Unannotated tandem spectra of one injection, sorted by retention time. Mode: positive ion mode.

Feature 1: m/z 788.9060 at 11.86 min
mz,intensity
226.952,999
187.035,471
380.894,396
128.082,371
765.506,352
430.941,314
378.898,308
202.183,302
398.868,302
362.932,295

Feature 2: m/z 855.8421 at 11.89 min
mz,intensity
430.910,999
226.953,938
540.113,452
158.959,400
324.119,400
208.100,391
852.834,391
556.863,382
251.120,374
753.812,374

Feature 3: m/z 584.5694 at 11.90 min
mz,intensity
226.950,999
283.260,986
312.298,631
311.293,568
584.567,531
242.925,418
227.948,406
284.197,331
315.229,331
375.340,312

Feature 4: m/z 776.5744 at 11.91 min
mz,intensity
385.273,999
226.951,805
164.012,759
387.287,611
618.528,527
315.196,518
171.118,490
382.357,490
119.091,462
773.587,462

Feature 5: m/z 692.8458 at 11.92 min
mz,intensity
226.952,999
352.902,732
362.929,524
538.600,502
135.000,491
216.918,442
356.173,273
535.503,273
270.983,257
615.159,257

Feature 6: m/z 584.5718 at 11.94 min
mz,intensity
226.954,999
311.292,816
283.261,706
481.778,559
300.884,522
447.150,495
312.352,449
255.055,431
339.317,394
277.185,385

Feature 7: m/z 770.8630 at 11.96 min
mz,intensity
362.927,999
226.951,859
294.937,367
430.911,291
158.963,249
498.892,116
388.077,90
164.005,84
184.072,75
566.878,73

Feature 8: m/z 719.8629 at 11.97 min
mz,intensity
482.513,999
226.948,853
242.924,840
362.926,719
268.953,621
226.988,609
106.954,597
430.923,597
395.031,585
158.975,560

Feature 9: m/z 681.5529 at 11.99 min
mz,intensity
681.546,999
270.975,561
524.483,457
679.469,398
679.514,366
269.952,359
434.784,353
276.938,346
148.962,340
198.137,340

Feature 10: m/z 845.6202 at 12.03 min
mz,intensity
226.951,999
158.964,725
842.630,637
843.656,620
289.205,483
687.628,427
242.921,411
294.960,411
709.443,411
279.094,403

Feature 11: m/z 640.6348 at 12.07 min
mz,intensity
638.549,999
312.322,387
226.952,283
430.907,251
369.070,186
313.320,169
255.228,163
221.117,156
326.335,153
576.530,153

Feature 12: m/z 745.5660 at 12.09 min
mz,intensity
745.555,999
226.952,668
678.546,551
184.068,536
270.975,521
430.912,521
362.273,441
189.090,389
743.482,375
455.386,330

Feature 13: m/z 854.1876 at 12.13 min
mz,intensity
430.914,999
362.910,572
854.176,536
447.907,463
261.160,434
788.551,413
362.935,405
604.275,405
706.835,391
528.926,376

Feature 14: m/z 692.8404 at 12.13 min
mz,intensity
226.954,999
430.921,307
174.944,263
385.184,235
690.551,235
298.919,218
175.036,206
362.933,206
379.270,206
638.637,206

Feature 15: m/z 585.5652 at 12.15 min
mz,intensity
226.949,999
311.296,751
585.559,552
583.392,502
283.263,447
518.491,416
283.845,410
317.925,397
107.978,379
583.442,372

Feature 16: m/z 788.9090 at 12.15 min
mz,intensity
226.948,999
430.911,487
184.071,476
379.908,399
420.884,310
447.905,295
122.094,285
469.914,285
187.037,274
441.378,264

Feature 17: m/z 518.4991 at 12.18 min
mz,intensity
226.952,999
158.963,942
285.110,756
473.327,713
470.320,642
461.198,599
139.016,571
212.197,571
277.134,571
445.271,542

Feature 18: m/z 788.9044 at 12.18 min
mz,intensity
788.900,999
226.953,641
430.914,572
311.927,417
362.921,417
785.675,347
295.107,294
311.023,294
332.302,294
754.866,278

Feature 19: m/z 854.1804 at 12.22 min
mz,intensity
362.922,999
430.912,693
226.953,494
158.963,482
854.169,397
447.905,392
515.888,324
255.988,312
295.158,290
662.488,278

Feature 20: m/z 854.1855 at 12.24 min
mz,intensity
226.952,999
851.762,312
447.910,308
158.968,272
550.580,272
362.921,250
243.940,241
447.927,227
851.578,227
584.096,205

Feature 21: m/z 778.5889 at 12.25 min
mz,intensity
226.951,999
385.272,772
430.910,561
392.295,475
106.956,394
216.919,367
164.009,340
437.210,319
230.987,308
184.079,275

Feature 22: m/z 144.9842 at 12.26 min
mz,intensity
123.963,999
121.967,970
131.962,874
103.957,749
118.064,528
133.963,461
132.065,451
68.895,355
105.966,346
92.076,327

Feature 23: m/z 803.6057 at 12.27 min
mz,intensity
226.950,999
362.929,956
430.910,531
566.882,415
271.979,400
733.495,352
461.061,309
801.678,299
184.068,294
639.541,275

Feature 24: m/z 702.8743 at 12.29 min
mz,intensity
226.951,999
362.924,241
430.911,154
294.933,150
158.961,140
227.954,98
363.927,64
548.539,54
116.917,46
568.902,42

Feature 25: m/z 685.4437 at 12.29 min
mz,intensity
685.434,999
226.953,517
682.583,380
683.590,302
179.119,268
235.126,268
629.421,258
325.271,253
618.572,244
326.278,229

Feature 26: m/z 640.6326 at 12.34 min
mz,intensity
341.352,999
372.342,980
638.578,903
226.948,884
228.960,884
243.168,884
283.268,884
608.890,884
638.543,884
420.866,845

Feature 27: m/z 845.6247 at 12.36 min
mz,intensity
226.950,999
845.612,521
430.913,467
362.931,335
842.602,313
258.159,291
173.817,280
361.270,263
437.189,263
112.122,258

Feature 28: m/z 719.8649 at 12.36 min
mz,intensity
226.949,999
158.965,516
362.930,452
379.908,399
242.927,393
482.553,324
378.887,298
204.037,287
311.933,287
717.528,282

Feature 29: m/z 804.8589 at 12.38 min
mz,intensity
226.949,999
430.918,640
158.966,525
294.942,416
566.887,343
362.927,338
228.961,302
386.282,302
531.183,302
431.918,270

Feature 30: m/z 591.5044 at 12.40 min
mz,intensity
591.496,999
312.322,105
311.290,89
499.988,68
365.156,63
158.963,56
283.260,56
582.641,54
554.365,52
398.928,51

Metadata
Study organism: Bryozoan and Tunicates
MS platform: maXis
Study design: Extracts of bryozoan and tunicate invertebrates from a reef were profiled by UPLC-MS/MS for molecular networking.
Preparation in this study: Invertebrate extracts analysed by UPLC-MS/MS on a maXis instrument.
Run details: method: UPLC-MS/MS, maXis; material: invertebrate extract (bryozoan or tunicate)
Study: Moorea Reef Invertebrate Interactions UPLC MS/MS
